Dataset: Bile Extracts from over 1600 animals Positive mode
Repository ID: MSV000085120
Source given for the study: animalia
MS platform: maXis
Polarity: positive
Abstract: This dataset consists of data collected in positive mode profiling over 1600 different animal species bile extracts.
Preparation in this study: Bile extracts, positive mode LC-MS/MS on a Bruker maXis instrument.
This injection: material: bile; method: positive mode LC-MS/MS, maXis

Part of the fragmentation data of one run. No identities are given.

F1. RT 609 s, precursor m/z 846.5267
n	MZ	Intensity [%]
1	146.982	100
2	778.538	98
3	719.466	67
4	595.470	66
5	779.536	50
6	596.469	30
7	720.479	23
8	573.485	20
9	659.509	19
10	720.448	19
11	780.543	17
12	184.075	15
13	574.489	8
14	573.411	8
15	721.477	8
16	637.511	7
17	782.541	6
18	659.446	5
19	785.534	5
20	720.355	5
21	164.991	5
22	597.426	5

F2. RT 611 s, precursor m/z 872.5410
n	MZ	Intensity [%]
1	804.549	100
2	621.483	69
3	146.982	65
4	745.480	61
5	805.548	49
6	622.490	24
7	746.487	22
8	806.560	10
9	623.490	10
10	599.499	10
11	600.502	9
12	184.074	7
13	621.385	7
14	164.992	7
15	747.477	5
16	747.513	4
17	313.265	4
18	599.371	4
19	807.559	4
20	745.294	3
21	804.347	3

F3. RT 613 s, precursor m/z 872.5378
n	MZ	Intensity [%]
1	804.551	100
2	621.480	89
3	146.981	67
4	745.473	64
5	805.553	45
6	746.481	36
7	622.488	31
8	599.501	25
9	806.556	10
10	746.426	8
11	164.995	8
12	623.493	8
13	747.495	7
14	184.071	6
15	600.497	6
16	746.372	5
17	313.273	4
18	804.323	4
19	805.367	4
20	601.507	4
21	807.530	4
22	595.476	3

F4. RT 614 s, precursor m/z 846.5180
n	MZ	Intensity [%]
1	146.982	100
2	778.540	96
3	719.462	59
4	595.463	54
5	779.524	42
6	596.478	26
7	660.503	24
8	573.484	21
9	720.466	20
10	780.549	15
11	184.067	13
12	659.503	12
13	597.484	10
14	721.465	9
15	595.381	9
16	574.482	8
17	147.988	6
18	778.309	6
19	599.512	6
20	786.585	5
21	783.488	5
22	778.243	5

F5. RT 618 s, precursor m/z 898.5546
n	MZ	Intensity [%]
1	146.981	100
2	830.569	60
3	771.497	57
4	647.494	56
5	831.568	45
6	769.480	44
7	645.497	39
8	828.555	37
9	832.591	30
10	646.499	30
11	648.516	29
12	648.482	28
13	828.522	28
14	770.488	27
15	829.552	26
16	766.524	24
17	772.503	23
18	625.516	19
19	647.442	19
20	184.074	17
21	647.407	15
22	298.160	15

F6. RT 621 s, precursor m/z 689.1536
n	MZ	Intensity [%]
1	689.155	100
2	361.024	12
3	359.021	9
4	360.019	7
5	239.091	6
6	167.056	6
7	355.059	5
8	225.046	5
9	241.085	5
10	356.066	5
11	285.003	5
12	299.059	5
13	286.999	4
14	618.511	4
15	357.059	4
16	240.095	4
17	362.019	4
18	431.084	3
19	617.501	3
20	300.057	3
21	363.023	3
22	549.476	3

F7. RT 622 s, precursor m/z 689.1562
n	MZ	Intensity [%]
1	689.154	100
2	359.024	13
3	167.055	11
4	431.083	11
5	361.022	10
6	617.509	8
7	225.042	7
8	239.096	7
9	357.056	7
10	360.022	6
11	285.007	6
12	362.019	5
13	226.046	5
14	227.044	5
15	241.093	5
16	418.998	5
17	356.079	5
18	618.452	4
19	299.062	4
20	184.080	4
21	618.496	4
22	355.062	4

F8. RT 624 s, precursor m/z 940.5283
n	MZ	Intensity [%]
1	804.552	100
2	745.464	51
3	146.981	50
4	621.487	49
5	805.559	46
6	746.480	30
7	622.483	19
8	806.568	15
9	804.480	13
10	805.466	13
11	623.473	12
12	621.401	12
13	599.503	11
14	184.074	9
15	792.545	8
16	313.279	6
17	745.544	6
18	804.320	6
19	164.979	5
20	747.500	5
21	805.386	5
22	807.533	5

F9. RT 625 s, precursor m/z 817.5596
n	MZ	Intensity [%]
1	184.073	100
2	421.229	37
3	146.983	34
4	804.541	24
5	771.495	12
6	805.523	12
7	621.475	11
8	647.505	9
9	817.556	8
10	422.235	8
11	759.532	7
12	635.504	7
13	745.460	7
14	745.495	7
15	421.181	6
16	814.565	6
17	622.486	6
18	746.420	6
19	759.479	5
20	757.465	5
21	755.462	5
22	321.137	5

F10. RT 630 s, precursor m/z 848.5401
n	MZ	Intensity [%]
1	146.980	100
2	780.553	70
3	778.537	33
4	721.473	33
5	597.484	32
6	595.469	24
7	719.474	19
8	781.558	19
9	782.565	18
10	722.481	15
11	779.524	14
12	575.500	14
13	573.494	12
14	720.459	11
15	596.479	10
16	598.467	9
17	783.549	9
18	576.505	8
19	599.488	8
20	723.490	8
21	184.069	7
22	164.990	6

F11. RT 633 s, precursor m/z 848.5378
n	MZ	Intensity [%]
1	146.981	100
2	780.549	94
3	597.483	62
4	721.482	55
5	781.554	41
6	778.532	33
7	719.458	27
8	722.488	25
9	595.463	23
10	575.499	20
11	779.528	19
12	598.489	19
13	720.456	16
14	576.509	16
15	782.565	15
16	573.479	13
17	184.076	12
18	596.471	11
19	599.494	11
20	783.578	10
21	723.490	9
22	465.227	8

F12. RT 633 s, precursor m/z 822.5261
n	MZ	Intensity [%]
1	184.072	100
2	146.980	58
3	754.538	42
4	695.464	25
5	755.530	22
6	421.228	22
7	571.466	21
8	549.487	14
9	185.072	9
10	572.465	9
11	696.459	9
12	422.234	7
13	550.481	6
14	164.991	6
15	695.391	6
16	147.986	6
17	756.479	5
18	756.534	5
19	637.500	5
20	573.452	5
21	109.101	4
22	639.481	4

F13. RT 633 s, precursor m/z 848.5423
n	MZ	Intensity [%]
1	146.982	100
2	780.552	92
3	597.486	48
4	721.479	45
5	781.557	35
6	778.537	30
7	598.482	21
8	595.464	20
9	782.570	17
10	779.544	14
11	722.486	14
12	575.494	14
13	719.468	14
14	184.070	9
15	576.509	8
16	573.494	8
17	720.477	8
18	780.427	8
19	723.486	7
20	596.476	6
21	599.496	6
22	574.496	5

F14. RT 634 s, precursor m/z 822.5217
n	MZ	Intensity [%]
1	184.073	100
2	146.982	82
3	754.536	55
4	695.466	32
5	571.473	30
6	755.544	22
7	572.472	16
8	549.487	16
9	421.228	14
10	696.473	14
11	756.548	10
12	697.463	6
13	641.505	6
14	550.494	6
15	763.467	5
16	185.073	5
17	573.486	4
18	755.432	4
19	145.096	4
20	422.225	4
21	639.517	4
22	321.150	4

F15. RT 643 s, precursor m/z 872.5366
n	MZ	Intensity [%]
1	804.545	100
2	146.981	78
3	745.473	55
4	621.475	47
5	805.548	34
6	622.489	27
7	746.473	24
8	805.496	21
9	868.683	18
10	869.689	17
11	806.571	16
12	869.651	15
13	747.490	15
14	158.965	14
15	184.063	14
16	298.160	13
17	599.493	12
18	623.491	11
19	600.486	10
20	621.359	9
21	806.484	9
22	870.682	9

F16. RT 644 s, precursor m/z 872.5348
n	MZ	Intensity [%]
1	146.980	100
2	804.545	82
3	621.474	72
4	745.474	46
5	805.552	28
6	622.485	25
7	746.461	25
8	806.553	14
9	747.488	13
10	869.684	11
11	623.494	11
12	599.486	11
13	869.596	10
14	298.145	9
15	868.694	9
16	184.049	8
17	299.159	8
18	868.632	8
19	780.564	8
20	600.502	7
21	184.074	7
22	870.343	7

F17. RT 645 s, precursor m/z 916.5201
n	MZ	Intensity [%]
1	780.559	100
2	146.982	72
3	781.549	44
4	721.461	29
5	597.482	23
6	598.490	22
7	575.511	19
8	778.526	17
9	782.559	17
10	782.523	14
11	722.484	11
12	596.467	10
13	597.424	10
14	576.493	9
15	779.531	9
16	721.388	8
17	184.079	8
18	599.516	7
19	723.483	7
20	164.994	7
21	780.405	6
22	723.445	6

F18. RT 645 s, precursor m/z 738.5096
n	MZ	Intensity [%]
1	184.073	100
2	164.007	32
3	185.071	25
4	186.074	25
5	668.596	22
6	575.492	19
7	597.478	16
8	120.964	15
9	146.980	15
10	669.590	14
11	668.549	10
12	695.451	10
13	738.509	10
14	576.505	7
15	598.463	6
16	575.439	6
17	124.999	6
18	145.992	6
19	597.424	6
20	601.513	5
21	599.481	5
22	535.473	5

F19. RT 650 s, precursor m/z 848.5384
n	MZ	Intensity [%]
1	780.550	100
2	146.981	94
3	597.485	76
4	721.475	60
5	781.556	51
6	575.496	30
7	598.488	27
8	722.479	22
9	782.560	14
10	778.540	14
11	576.495	12
12	164.991	11
13	719.465	9
14	599.493	8
15	723.484	8
16	577.510	6
17	595.450	6
18	720.456	6
19	778.475	5
20	595.477	5
21	465.235	5
22	779.513	5

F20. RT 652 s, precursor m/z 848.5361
n	MZ	Intensity [%]
1	146.981	100
2	780.550	89
3	597.482	61
4	721.473	52
5	781.552	35
6	575.501	24
7	598.483	22
8	722.476	21
9	782.547	14
10	576.506	13
11	778.534	11
12	723.475	10
13	595.461	9
14	721.383	7
15	719.461	7
16	597.387	6
17	599.491	6
18	779.535	6
19	164.992	4
20	595.411	4
21	778.471	4
22	573.479	4

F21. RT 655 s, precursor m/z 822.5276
n	MZ	Intensity [%]
1	146.980	100
2	184.071	97
3	754.539	80
4	695.461	67
5	571.475	44
6	755.546	41
7	696.467	26
8	572.473	23
9	421.239	19
10	549.490	19
11	422.239	16
12	697.475	15
13	696.425	13
14	756.538	11
15	185.082	10
16	164.992	10
17	550.489	9
18	321.146	8
19	645.495	7
20	755.423	7
21	573.489	7
22	618.557	7

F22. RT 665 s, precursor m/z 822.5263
n	MZ	Intensity [%]
1	146.981	100
2	754.534	74
3	184.072	69
4	695.467	48
5	571.478	42
6	755.546	32
7	421.227	29
8	549.489	23
9	572.480	22
10	696.462	16
11	185.076	13
12	422.236	10
13	756.542	8
14	321.142	8
15	820.532	8
16	754.414	6
17	696.368	6
18	439.139	6
19	695.351	6
20	755.365	5
21	164.974	5
22	639.514	5

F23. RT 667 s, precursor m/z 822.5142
n	MZ	Intensity [%]
1	146.980	100
2	754.528	48
3	184.071	47
4	421.233	28
5	755.522	25
6	571.465	22
7	695.454	19
8	695.409	16
9	572.464	15
10	549.488	14
11	696.454	14
12	756.552	9
13	422.227	9
14	321.142	7
15	637.426	6
16	550.490	6
17	571.386	6
18	298.162	6
19	639.547	5
20	164.989	4
21	598.479	4
22	617.548	4

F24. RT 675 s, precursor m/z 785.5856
n	MZ	Intensity [%]
1	184.074	100
2	146.982	31
3	598.491	12
4	599.496	9
5	722.485	8
6	782.561	8
7	781.554	7
8	185.077	7
9	723.489	6
10	576.504	6
11	577.514	6
12	783.565	3

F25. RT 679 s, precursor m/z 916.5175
n	MZ	Intensity [%]
1	780.549	100
2	721.471	71
3	146.979	63
4	781.551	51
5	597.473	33
6	722.485	30
7	575.501	27
8	782.544	26
9	598.485	16
10	780.414	13
11	778.528	10
12	576.506	10
13	780.348	9
14	184.077	8
15	598.388	8
16	147.983	7
17	783.552	7
18	723.477	7
19	595.472	4
20	163.146	4
21	599.452	4
22	179.172	4

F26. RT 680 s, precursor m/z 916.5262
n	MZ	Intensity [%]
1	780.552	100
2	146.981	52
3	781.554	49
4	721.468	41
5	597.491	39
6	782.556	20
7	722.481	17
8	598.486	15
9	575.499	12
10	780.385	9
11	778.544	8
12	164.997	7
13	595.472	6
14	598.432	6
15	723.490	6
16	779.539	6
17	599.494	5
18	576.525	4
19	577.472	4
20	720.461	4
21	576.480	4
22	782.455	3

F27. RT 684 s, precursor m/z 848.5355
n	MZ	Intensity [%]
1	780.550	100
2	146.981	80
3	721.473	63
4	597.484	55
5	781.552	41
6	598.482	27
7	722.479	25
8	575.502	18
9	782.562	12
10	576.507	9
11	723.486	7
12	599.496	7
13	465.238	5
14	575.422	4
15	164.988	4
16	778.531	4
17	721.332	4
18	597.373	4
19	147.985	3
20	577.521	3
21	184.073	3
22	779.545	3

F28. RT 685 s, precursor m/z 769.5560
n	MZ	Intensity [%]
1	184.073	100
2	146.982	13
3	758.569	9
4	185.079	7
5	766.536	6
6	767.531	6
7	597.490	6
8	721.471	6
9	754.535	5
10	759.557	4
11	707.464	3

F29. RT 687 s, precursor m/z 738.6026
n	MZ	Intensity [%]
1	670.614	100
2	671.615	40
3	184.073	32
4	597.479	17
5	164.008	17
6	672.615	13
7	185.079	12
8	575.498	9
9	598.505	7
10	695.464	6
11	576.510	5
12	120.962	5
13	601.496	4
14	670.483	4
15	146.982	4
16	557.456	4
17	671.440	3
18	186.077	3
19	439.216	3

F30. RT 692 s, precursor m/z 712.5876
n	MZ	Intensity [%]
1	644.593	100
2	645.597	53
3	646.605	15
4	575.502	14
5	644.458	6
6	645.492	6
7	646.493	5
8	263.229	5
9	163.991	4
10	97.101	3
11	646.536	3
12	507.524	3

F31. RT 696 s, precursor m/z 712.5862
n	MZ	Intensity [%]
1	644.597	100
2	645.599	39
3	575.501	15
4	646.608	8
5	645.507	7
6	646.564	5
7	184.070	5
8	147.118	4
9	263.234	4
10	161.134	4
11	647.615	4
12	575.345	3

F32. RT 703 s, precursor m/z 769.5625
n	MZ	Intensity [%]
1	184.074	100
2	146.982	16
3	758.571	12
4	721.478	9
5	766.529	8
6	185.075	7
7	767.543	6
8	754.537	5
9	759.580	4
10	597.481	4
11	709.477	3
12	707.462	3
13	755.531	3
14	583.470	3
15	722.500	3

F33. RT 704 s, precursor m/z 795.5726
n	MZ	Intensity [%]
1	146.982	100
2	184.073	88
3	780.559	53
4	792.554	31
5	781.564	25
6	597.481	24
7	793.562	22
8	728.520	21
9	721.468	20
10	609.484	16
11	733.477	15
12	613.526	15
13	575.521	15
14	734.482	14
15	610.481	12
16	722.484	12
17	621.484	11
18	598.489	11
19	729.523	11
20	737.506	10
21	735.525	10
22	185.071	10

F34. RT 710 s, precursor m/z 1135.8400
n	MZ	Intensity [%]
1	184.073	100
2	780.555	49
3	781.551	20
4	754.536	16
5	758.569	13
6	721.486	11
7	146.984	11
8	728.511	8
9	755.535	7
10	782.566	6
11	185.071	5
12	695.458	5
13	727.557	5
14	597.448	5
15	732.563	4
16	598.481	4
17	571.464	4
18	722.488	4
19	755.465	4
20	759.559	3
21	575.506	3
22	721.431	3

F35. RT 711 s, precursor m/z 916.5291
n	MZ	Intensity [%]
1	780.552	100
2	781.551	67
3	146.983	60
4	721.479	50
5	597.482	44
6	722.482	31
7	782.557	18
8	598.484	17
9	575.480	13
10	597.397	11
11	721.387	10
12	780.392	10
13	576.507	9
14	599.501	8
15	723.464	7
16	723.507	7
17	781.409	5
18	595.471	5
19	778.532	5
20	184.071	5
21	146.949	4
22	598.390	4

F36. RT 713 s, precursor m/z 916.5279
n	MZ	Intensity [%]
1	780.546	100
2	146.981	53
3	721.472	52
4	781.551	41
5	597.475	38
6	722.468	24
7	782.564	14
8	575.496	14
9	598.484	13
10	723.486	8
11	782.511	7
12	599.459	5
13	576.487	5
14	600.511	4
15	719.475	4
16	164.985	4
17	778.549	4
18	781.389	4
19	146.943	3
20	783.576	3
21	782.409	3

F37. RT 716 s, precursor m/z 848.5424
n	MZ	Intensity [%]
1	146.981	100
2	780.551	99
3	597.485	72
4	721.479	63
5	781.556	47
6	722.484	29
7	575.504	28
8	598.492	27
9	782.564	15
10	576.502	11
11	723.493	9
12	721.394	9
13	599.501	8
14	164.994	8
15	778.541	6
16	465.239	6
17	781.413	4
18	184.074	3
19	783.577	3

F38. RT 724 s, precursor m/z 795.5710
n	MZ	Intensity [%]
1	184.072	100
2	146.981	66
3	780.546	45
4	781.552	23
5	597.489	21
6	792.538	17
7	721.482	16
8	728.523	15
9	793.548	14
10	793.522	12
11	658.608	11
12	733.482	9
13	610.494	9
14	659.619	9
15	782.556	9
16	625.511	9
17	613.501	9
18	737.519	9
19	609.463	8
20	737.469	8
21	621.465	8
22	609.495	8

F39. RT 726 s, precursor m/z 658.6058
n	MZ	Intensity [%]
1	658.607	100
2	278.292	2
3	184.074	2
4	264.265	2
5	640.608	2

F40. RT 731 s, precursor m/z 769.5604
n	MZ	Intensity [%]
1	184.072	100
2	758.567	16
3	146.982	13
4	721.475	11
5	597.483	8
6	759.574	8
7	185.076	5
8	722.479	5
9	766.536	5
10	754.531	4
11	625.518	4
12	598.486	4
13	767.533	3
14	575.503	3

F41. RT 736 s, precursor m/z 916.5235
n	MZ	Intensity [%]
1	780.546	100
2	781.553	52
3	721.473	44
4	146.980	42
5	597.482	37
6	722.477	19
7	598.480	17
8	782.556	14
9	575.500	12
10	723.479	7
11	778.536	7
12	226.948	6
13	576.504	6
14	719.463	3
15	781.414	3
16	595.462	3

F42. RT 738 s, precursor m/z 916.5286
n	MZ	Intensity [%]
1	780.551	100
2	721.479	48
3	781.554	48
4	146.982	46
5	597.483	39
6	722.479	17
7	598.488	16
8	782.554	14
9	575.501	11
10	719.463	5
11	226.953	5
12	723.477	5
13	599.484	5
14	576.507	4
15	778.536	4
16	780.362	3

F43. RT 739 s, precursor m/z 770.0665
n	MZ	Intensity [%]
1	184.074	100
2	146.982	12
3	758.570	9
4	721.479	8
5	185.075	6
6	597.485	6
7	759.573	4
8	226.950	4
9	722.486	4
10	754.537	3

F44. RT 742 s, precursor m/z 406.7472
n	MZ	Intensity [%]
1	335.166	100
2	163.015	49
3	184.072	44
4	333.148	32
5	189.006	24
6	336.167	21
7	125.000	20
8	334.163	17
9	351.157	16
10	203.018	14
11	331.137	13
12	181.029	13
13	353.171	12
14	174.992	12
15	185.011	10
16	191.001	10
17	337.165	9
18	347.186	8
19	255.059	8
20	352.166	8
21	199.027	7
22	327.162	7

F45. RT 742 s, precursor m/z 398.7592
n	MZ	Intensity [%]
1	337.202	100
2	338.205	20
3	319.193	18
4	163.015	14
5	184.074	11
6	331.217	11
7	355.217	11
8	124.998	9
9	339.214	7
10	335.189	6
11	181.020	6
12	356.214	5
13	311.290	4
14	341.202	4
15	360.212	4
16	320.191	4
17	357.220	3

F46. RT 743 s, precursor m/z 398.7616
n	MZ	Intensity [%]
1	337.204	100
2	338.207	18
3	355.216	15
4	319.193	13
5	331.215	13
6	163.016	11
7	184.073	9
8	339.215	6
9	320.198	5
10	313.202	4
11	360.217	4
12	125.000	4
13	335.189	4
14	181.026	4
15	356.217	3
16	216.984	3

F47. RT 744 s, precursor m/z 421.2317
n	MZ	Intensity [%]
1	421.227	100
2	321.143	92
3	184.072	80
4	163.017	80
5	221.054	68
6	335.167	63
7	124.999	61
8	146.979	50
9	337.190	37
10	355.192	28
11	189.006	26
12	181.025	25
13	351.156	25
14	367.200	23
15	353.174	23
16	203.021	23
17	333.149	21
18	152.999	18
19	174.990	18
20	191.001	16
21	336.165	16
22	354.196	15

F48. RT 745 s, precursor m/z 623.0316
n	MZ	Intensity [%]
1	623.033	100
2	540.004	87
3	477.987	37
4	393.968	33
5	558.018	32
6	455.986	24
7	475.993	22
8	415.973	19
9	413.972	19
10	331.951	17
11	289.943	10
12	541.010	9
13	395.963	8
14	329.961	7
15	478.992	7
16	351.960	7
17	311.948	6
18	373.955	6
19	411.974	6
20	290.924	6
21	287.947	5
22	457.969	5

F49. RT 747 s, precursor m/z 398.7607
n	MZ	Intensity [%]
1	337.203	100
2	338.206	20
3	319.191	16
4	355.215	15
5	163.014	12
6	331.212	12
7	184.072	7
8	339.213	7
9	124.999	6
10	313.203	6
11	181.023	5
12	335.184	4
13	360.220	4
14	317.176	3
15	216.981	3
16	320.195	3

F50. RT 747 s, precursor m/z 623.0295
n	MZ	Intensity [%]
1	540.005	100
2	623.030	96
3	558.021	46
4	477.987	42
5	393.970	25
6	455.986	24
7	475.996	22
8	415.968	19
9	331.954	17
10	413.979	14
11	541.011	12
12	289.942	9
13	395.971	9
14	457.982	8
15	351.963	8
16	290.929	7
17	329.948	6
18	311.951	6
19	287.948	6
20	269.936	6
21	333.952	6
22	353.953	6

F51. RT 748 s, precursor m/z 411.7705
n	MZ	Intensity [%]
1	337.205	100
2	339.218	31
3	163.016	20
4	355.214	18
5	319.196	16
6	343.195	15
7	357.229	14
8	338.206	14
9	184.075	13
10	125.003	11
11	335.187	10
12	361.208	10
13	359.248	9
14	216.976	7
15	181.026	7
16	321.209	7
17	344.196	7
18	341.237	6
19	340.219	6
20	164.022	5
21	338.154	5
22	322.238	4

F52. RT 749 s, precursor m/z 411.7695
n	MZ	Intensity [%]
1	337.202	100
2	339.221	35
3	163.018	27
4	338.208	22
5	125.000	17
6	343.192	15
7	340.220	15
8	216.981	14
9	319.195	14
10	361.208	14
11	357.226	13
12	355.212	13
13	321.207	11
14	258.039	9
15	341.241	8
16	360.211	8
17	335.192	8
18	181.019	7
19	317.173	7
20	362.226	7
21	109.101	6
22	264.055	6

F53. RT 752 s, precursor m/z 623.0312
n	MZ	Intensity [%]
1	540.006	100
2	623.034	95
3	477.988	40
4	558.015	30
5	475.993	24
6	393.970	20
7	413.977	17
8	455.986	17
9	541.012	13
10	331.951	12
11	415.971	11
12	351.963	7
13	478.994	6
14	291.939	6
15	289.941	5
16	457.986	5
17	353.959	5
18	269.937	5
19	311.947	4
20	125.994	4
21	329.964	4
22	395.960	4

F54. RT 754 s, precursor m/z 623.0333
n	MZ	Intensity [%]
1	540.006	100
2	623.033	100
3	477.990	39
4	558.016	36
5	393.970	24
6	455.986	24
7	475.993	24
8	415.971	15
9	413.977	14
10	541.003	12
11	331.956	10
12	457.985	8
13	289.947	7
14	351.963	7
15	333.949	6
16	395.968	6
17	559.007	6
18	125.992	6
19	311.944	6
20	290.920	5
21	478.991	5
22	352.941	5

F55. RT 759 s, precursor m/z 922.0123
n	MZ	Intensity [%]
1	301.140	100
2	922.015	86
3	302.129	17
4	644.016	7
5	790.000	4

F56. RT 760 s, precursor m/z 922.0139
n	MZ	Intensity [%]
1	922.017	100
2	301.141	92
3	302.145	10
4	644.017	6
5	303.153	4
6	245.076	3
7	301.038	3

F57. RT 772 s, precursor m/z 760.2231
n	MZ	Intensity [%]
1	184.073	100
2	299.060	31
3	359.029	18
4	167.051	11
5	239.098	10
6	225.040	10
7	355.064	7
8	185.077	7
9	300.062	6
10	415.034	5
11	360.024	5
12	149.045	4
13	356.076	4
14	240.087	3
15	285.017	3
16	361.027	3

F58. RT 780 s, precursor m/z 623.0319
n	MZ	Intensity [%]
1	540.006	100
2	623.032	95
3	477.987	41
4	558.018	34
5	475.994	25
6	393.970	23
7	455.987	20
8	331.953	14
9	413.977	14
10	415.972	13
11	541.010	13
12	351.957	8
13	457.984	8
14	289.941	8
15	291.937	5
16	287.944	5
17	269.937	4
18	353.954	4
19	478.987	4
20	395.969	4
21	333.950	4
22	391.974	4

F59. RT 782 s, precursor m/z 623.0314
n	MZ	Intensity [%]
1	623.033	100
2	540.005	97
3	477.988	40
4	558.014	32
5	475.993	24
6	455.985	21
7	393.969	19
8	541.008	14
9	415.975	14
10	413.977	13
11	331.953	11
12	351.959	9
13	457.981	7
14	289.943	6
15	478.982	6
16	395.965	6
17	291.939	6
18	290.929	6
19	559.023	5
20	269.938	5
21	373.959	5
22	287.951	5

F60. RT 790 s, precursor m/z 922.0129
n	MZ	Intensity [%]
1	922.017	100
2	301.141	27
3	302.138	4
4	644.010	2
5	565.958	2
6	320.930	2
7	622.040	2
8	421.230	2
9	454.933	2
10	790.014	1
11	678.966	1
12	677.875	1
13	789.887	1
14	491.132	1
15	492.996	1
16	243.128	1
17	920.310	1

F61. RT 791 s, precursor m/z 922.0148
n	MZ	Intensity [%]
1	922.016	100
2	301.138	23
3	302.143	7
4	789.995	3
5	643.998	2
6	622.026	2
7	565.976	1
8	321.148	1
9	239.055	1
10	301.068	1
11	479.961	1

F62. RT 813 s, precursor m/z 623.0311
n	MZ	Intensity [%]
1	540.005	100
2	623.030	95
3	477.990	39
4	558.015	32
5	393.969	24
6	475.994	21
7	455.986	19
8	413.976	14
9	415.972	14
10	331.954	13
11	541.010	12
12	351.959	8
13	289.943	8
14	373.961	6
15	457.985	6
16	478.983	5
17	287.947	5
18	353.954	5
19	291.937	5
20	333.948	4
21	269.937	4
22	290.930	4

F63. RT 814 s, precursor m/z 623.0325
n	MZ	Intensity [%]
1	540.005	100
2	623.032	98
3	477.990	39
4	558.018	36
5	393.969	24
6	475.993	23
7	455.988	21
8	413.976	15
9	415.973	15
10	541.009	12
11	331.954	12
12	351.962	9
13	289.945	9
14	457.981	7
15	353.957	6
16	478.983	6
17	329.963	5
18	291.936	5
19	125.991	5
20	269.933	4
21	559.024	4
22	395.962	4

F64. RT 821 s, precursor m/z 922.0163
n	MZ	Intensity [%]
1	922.014	100
2	301.139	11
3	789.977	3
4	644.015	2
5	677.934	2
6	302.146	1
7	565.950	1
8	203.968	1
9	677.993	1
10	302.097	1
11	421.235	1
12	678.969	1
13	565.988	1

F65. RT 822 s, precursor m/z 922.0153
n	MZ	Intensity [%]
1	922.011	100
2	301.141	12
3	789.990	3
4	302.143	2
5	643.989	1
6	421.234	1
7	565.979	1
8	303.152	1
9	622.033	1
10	245.047	1
11	677.989	1
12	708.938	1
13	384.917	1
14	510.890	1
